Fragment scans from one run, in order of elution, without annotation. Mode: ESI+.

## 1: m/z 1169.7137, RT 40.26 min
mass_to_charge: [531.5283,606.0100,857.6534,925.5917,939.8628,987.7327,1012.3148,1032.2728,1052.8516,1116.3893,1126.3951,1133.5607,1136.1382,1151.9922]
height: [59.38,72.64,76.53,67.19,79.93,81.89,60.34,72.69,93.02,69.68,73.25,78.27,93.63,100.00]

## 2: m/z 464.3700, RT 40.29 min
mass_to_charge: [419.4302,422.6749,446.5070,447.4238]
height: [100.00,2.18,23.79,11.06]

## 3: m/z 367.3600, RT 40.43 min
mass_to_charge: [111.1393,123.1433,139.0274,153.1132,163.2070,205.2337,241.2674,255.3221,283.3098,309.3016,311.3127,337.4104,339.3889,350.4061]
height: [26.58,37.19,17.44,17.00,28.04,31.06,24.25,22.90,62.13,26.51,100.00,17.34,20.94,45.86]

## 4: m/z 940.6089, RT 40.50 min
mass_to_charge: [680.9534,821.1099,827.9630,828.9784,838.7689,839.8279,853.0173,854.1282,855.7905,856.6617,881.6553,882.9160,922.8036,923.9692]
height: [17.81,24.21,37.04,37.94,25.70,21.24,19.34,27.26,35.19,44.43,19.03,23.84,100.00,43.69]

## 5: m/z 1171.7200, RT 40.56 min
mass_to_charge: [265.0597,394.3069,493.3846,644.4381,729.4901,747.9565,860.0648,923.7130,1010.6787,1063.9624,1079.9707,1083.8669,1086.9319,1124.0165]
height: [53.54,51.10,48.76,82.17,49.17,50.78,73.81,100.00,80.28,72.98,60.43,69.12,56.48,98.71]

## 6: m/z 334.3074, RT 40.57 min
mass_to_charge: [97.0595,109.9556,153.0671,165.2012,180.9962,214.9568,242.7758,270.2374,289.1531,291.8217,306.7485,317.2972,317.9454,325.6842]
height: [21.45,33.40,27.88,39.77,23.18,21.11,28.54,18.95,18.49,20.01,19.24,100.00,17.04,32.96]

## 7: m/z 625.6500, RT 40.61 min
mass_to_charge: [108.1259,138.0755,139.0713,163.0751,255.1206,256.0596,312.3254,313.3290,314.3376,355.2046,459.7544,493.4196,501.3580,569.3153]
height: [6.11,4.57,6.99,4.22,5.91,4.25,100.00,65.97,31.54,5.88,6.44,5.94,9.75,13.27]

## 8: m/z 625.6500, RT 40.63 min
mass_to_charge: [295.2436,315.0108,493.5386,501.5154,513.5381,523.6915,551.6193,565.6884,567.6586,568.4640,569.4531,589.6854,607.6403,608.5348]
height: [12.32,100.00,13.64,9.80,9.15,11.40,11.61,27.91,26.95,14.71,79.80,13.49,92.20,19.95]

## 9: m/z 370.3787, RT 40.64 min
mass_to_charge: [106.9076,116.9681,145.0759,167.0975,182.2115,195.0360,224.7679,282.3147,300.3270,345.2870,352.3565]
height: [12.76,21.49,11.75,10.93,14.07,100.00,11.16,26.05,68.88,12.32,22.27]

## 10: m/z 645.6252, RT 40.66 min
mass_to_charge: [95.0854,152.8480,305.2483,490.3874,491.3874,532.3853,533.3870,542.4495,582.5001,587.7075,598.5135,630.4896]
height: [13.59,10.27,25.76,20.71,23.43,27.92,100.00,29.08,18.68,11.82,95.07,27.01]

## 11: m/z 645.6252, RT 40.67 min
mass_to_charge: [490.5739,532.6816,533.5796,542.6994,569.5988,582.7832,585.6985,587.7202,589.4173,598.6923,599.7859,627.6578,628.6598,630.7290]
height: [10.60,19.30,100.00,28.42,9.64,25.37,6.81,11.39,8.82,44.36,5.29,31.86,16.71,7.97]

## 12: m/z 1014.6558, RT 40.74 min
mass_to_charge: [492.6967,510.7045,528.7098,529.4910,690.7452,851.6161,852.8206,903.0885,997.0365,997.9071]
height: [2.07,20.85,100.00,2.97,26.37,2.04,35.79,3.23,6.88,3.77]

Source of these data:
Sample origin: Homo sapiens
Acquired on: LTQ Orbitrap Velos
Treatment: icMERS-CoV infection
Material: primary human airway epithelial cells
Method: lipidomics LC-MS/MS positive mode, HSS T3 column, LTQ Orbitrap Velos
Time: 0 h
Dataset: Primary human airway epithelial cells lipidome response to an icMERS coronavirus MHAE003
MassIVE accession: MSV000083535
